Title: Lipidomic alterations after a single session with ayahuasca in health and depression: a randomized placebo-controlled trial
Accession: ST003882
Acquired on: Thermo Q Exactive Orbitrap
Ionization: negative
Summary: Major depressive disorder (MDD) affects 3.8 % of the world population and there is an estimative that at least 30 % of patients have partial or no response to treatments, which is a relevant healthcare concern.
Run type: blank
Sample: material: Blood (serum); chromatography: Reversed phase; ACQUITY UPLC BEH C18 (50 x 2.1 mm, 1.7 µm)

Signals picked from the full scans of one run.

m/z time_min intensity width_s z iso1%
314.8735 3.90 5.5e4 5 - -
136.9359 3.91 5.9e4 29 - -
300.2629 3.91 5.4e4 9 - -
335.8962 3.92 7.4e4 18 - -
173.0455 3.92 6.7e4 17 - -
350.8500 3.92 5.8e4 15 - -
149.0094 3.92 5.6e4 19 - -
261.1343 3.92 5.6e4 10 - -
217.0868 3.93 1.3e5 16 - -
572.8049 3.93 1.1e5 44 - -
127.8973 3.93 7.2e4 21 - -
287.0447 3.93 7.1e4 8 - -
156.9515 3.93 6.7e4 38 - -
259.1189 3.93 5.9e4 8 - -
142.9098 3.94 8.0e4 97 - -
249.1496 3.94 5.4e4 12 - -
136.8631 3.96 1.1e5 17 - -
294.9425 3.96 5.8e4 10 - -
231.0872 3.96 5.4e4 11 - -
327.2542 3.96 5.3e4 5 - -
141.0115 3.98 2.5e5 30 - -
146.9596 3.98 1.2e5 23 - -
141.0625 3.98 1.1e5 6 - -
217.0903 3.98 9.9e4 7 - -
494.8284 3.98 7.4e4 22 - -
319.0339 3.98 6.6e4 46 - -
147.0132 3.98 6.3e4 35 - -
235.9208 3.98 5.7e4 18 - -
146.9614 3.99 8.2e4 4 - -
165.0408 3.99 8.0e4 78 - -
534.8207 3.99 6.9e4 33 - -
353.9292 3.99 6.8e4 10 - -
212.9285 4.01 6.4e4 49 - -
188.9719 4.01 6.3e4 5 - -
349.8751 4.01 6.2e4 7 - -
213.1135 4.01 5.7e4 24 - -
550.8398 4.02 8.1e4 35 - -
285.2073 4.02 6.6e4 12 - -
130.9922 4.03 1.3e5 90 - -
125.9000 4.03 1.3e5 6 - -
426.8532 4.03 5.2e4 7 - -
217.0207 4.04 6.2e4 35 - -
147.9702 4.04 6.1e4 7 - -
206.9804 4.04 5.9e4 13 - -
225.1133 4.06 8.0e4 47 - -
300.9121 4.06 7.8e4 20 - -
376.8913 4.06 7.6e4 27 - -
452.0726 4.06 5.9e4 6 - -
389.1817 4.06 5.6e4 7 - -
435.8610 4.07 9.2e4 46 - -
367.8859 4.07 7.2e4 14 - -
376.9437 4.07 6.3e4 49 - -
230.0281 4.07 5.8e4 9 - -
396.1462 4.07 5.4e4 7 - -
394.9026 4.07 5.3e4 5 - -
327.2537 4.07 5.2e4 5 - -
141.0115 4.08 2.5e5 10 - -
230.9347 4.08 6.3e4 17 - -
392.8928 4.09 5.1e4 12 - -
216.9179 4.12 1.2e5 16 - -
222.9765 4.12 7.5e4 12 - -
282.2522 4.12 6.9e4 19 - -
478.9338 4.12 6.0e4 10 - -
387.2025 4.12 5.6e4 16 - -
216.9859 4.12 5.4e4 12 - -
188.9718 4.13 5.9e4 4 - -
316.9250 4.14 1.0e5 30 - -
381.0323 4.14 7.7e4 19 - -
314.8734 4.14 6.8e4 22 - -
259.1189 4.14 6.7e4 27 - -
301.0776 4.14 6.7e4 27 - -
313.2385 4.14 5.1e4 7 - -
444.2630 4.15 6.5e4 7 - -
415.1970 4.15 6.2e4 9 - -
173.0455 4.15 5.8e4 4 - -
301.1293 4.15 5.1e4 12 - -
141.0118 4.17 2.1e5 12 - -
122.0248 4.17 7.5e4 32 - -
257.2396 4.17 6.6e4 10 - -
197.0203 4.17 5.5e4 9 - -
270.8986 4.18 1.2e5 100 - -
140.9736 4.18 1.0e5 4 - -
117.0558 4.18 7.7e4 82 - -
468.8366 4.18 7.7e4 30 - -
149.0607 4.18 6.9e4 14 - -
240.9454 4.18 6.5e4 30 - -
254.9068 4.18 6.0e4 18 - -
163.0764 4.18 5.8e4 14 - -
251.1482 4.18 5.8e4 16 - -
331.1765 4.18 5.6e4 12 - -
490.2497 4.18 5.5e4 8 - -
125.9001 4.19 1.1e5 15 - -
245.1032 4.19 6.9e4 11 - -
172.1061 4.19 5.9e4 12 - -
305.1605 4.19 5.8e4 13 - -
223.0283 4.19 5.6e4 10 - -
332.8839 4.20 9.7e4 57 - -
183.0047 4.20 7.0e4 97 - -
345.1555 4.20 6.4e4 38 - -
136.0166 4.20 6.2e4 27 - -
418.3255 4.20 5.9e4 24 - -
452.0720 4.20 5.4e4 5 - -
141.0623 4.22 1.3e5 9 - -
350.8501 4.22 5.7e4 21 - -
130.9573 4.22 5.5e4 5 - -
128.0046 4.22 5.3e4 15 - -
654.8082 4.22 5.2e4 12 - -
223.7982 4.23 8.6e4 84 - -
259.1553 4.23 6.1e4 15 - -
394.9034 4.23 5.4e4 7 - -
437.2763 4.23 5.1e4 9 - -
206.9804 4.24 6.3e4 9 - -
149.0094 4.24 6.1e4 11 - -
184.0978 4.24 5.8e4 9 - -
171.0664 4.24 5.3e4 17 - -
127.8973 4.24 5.2e4 12 - -
375.1662 4.25 8.0e4 20 - -
376.9437 4.25 5.9e4 9 - -
334.9928 4.25 5.7e4 27 - -
343.1761 4.25 5.7e4 26 - -
190.8946 4.26 1.2e5 50 - -
146.9720 4.26 1.2e5 10 - -
216.9158 4.26 9.6e4 7 - -
146.9184 4.26 6.8e4 49 - -
415.2336 4.26 6.4e4 14 - -
282.9484 4.26 5.8e4 5 - -
470.8289 4.26 5.4e4 7 - -
188.0105 4.28 6.4e4 7 - -
283.1916 4.28 5.4e4 15 - -
125.9002 4.29 1.1e5 7 - -
444.8640 4.29 6.4e4 7 - -
141.0067 4.29 5.3e4 8 - -
155.1077 4.30 8.5e4 40 - -
428.9151 4.30 7.6e4 13 - -
517.0036 4.30 6.9e4 8 - -
253.1444 4.30 6.6e4 37 - -
258.9164 4.30 6.4e4 15 - -
283.1553 4.30 5.4e4 7 - -
123.0564 4.31 6.7e4 15 - -
367.8858 4.31 6.6e4 15 - -
371.1711 4.31 5.8e4 8 - -
231.0874 4.33 5.2e4 10 - -
147.9630 4.34 1.7e5 24 - -
139.0071 4.34 5.1e4 9 - -
300.2626 4.36 6.1e4 28 - -
396.8763 4.36 5.6e4 18 - -
300.9121 4.36 5.2e4 10 - -
436.8585 4.38 7.5e4 22 - -
358.9520 4.38 6.0e4 6 - -
215.1652 4.38 5.7e4 19 - -
141.0625 4.39 1.1e5 6 - -
216.9888 4.39 1.0e5 7 - -
129.0194 4.39 8.1e4 95 - -
375.2028 4.39 6.7e4 7 - -
290.1691 4.39 5.6e4 5 - -
285.1347 4.39 5.3e4 7 - -
301.0778 4.40 8.4e4 45 - -
141.0264 4.40 6.9e4 92 - -
470.8853 4.40 6.6e4 9 - -
294.9426 4.40 5.4e4 4 - -
225.1495 4.41 5.4e4 15 - -
224.0233 4.42 9.4e4 17 - -
286.9509 4.42 7.8e4 43 - -
147.9701 4.42 6.5e4 9 - -
472.9174 4.42 5.8e4 10 - -
212.9284 4.42 5.5e4 7 - -
131.0350 4.42 5.5e4 8 - -
470.8286 4.42 5.4e4 6 - -
140.9722 4.44 1.3e5 33 - -
111.0200 4.44 7.2e4 136 - -
457.9981 4.44 6.2e4 11 - -
418.9675 4.44 5.5e4 10 - -
410.1622 4.45 6.7e4 4 - -
146.9185 4.45 5.9e4 19 - -
192.1394 4.45 5.6e4 13 - -
352.8569 4.45 5.2e4 5 - -
298.1565 4.45 5.1e4 16 - -
213.0768 4.46 6.0e4 8 - -
303.1452 4.46 5.4e4 13 - -
149.0095 4.46 5.3e4 4 - -
231.0874 4.47 6.4e4 9 - -
149.0607 4.47 6.2e4 16 - -
173.0455 4.47 6.1e4 13 - -
282.2521 4.49 1.0e5 20 - -
389.1820 4.49 6.0e4 24 - -
188.0106 4.49 5.8e4 7 - -
141.0113 4.50 2.5e5 27 - -
255.1238 4.50 7.1e4 56 - -
127.0765 4.50 6.4e4 30 - -
231.9433 4.50 5.1e4 13 - -
452.8733 4.50 5.1e4 9 - -
125.9002 4.51 1.2e5 13 - -
216.9871 4.51 8.5e4 15 - -
494.8280 4.51 6.4e4 20 - -
188.9719 4.51 6.1e4 18 - -
167.0714 4.51 5.9e4 9 - -
157.0355 4.51 5.4e4 10 - -
165.0193 4.51 5.3e4 10 - -
478.9337 4.51 5.2e4 8 - -
223.0280 4.52 6.6e4 10 - -
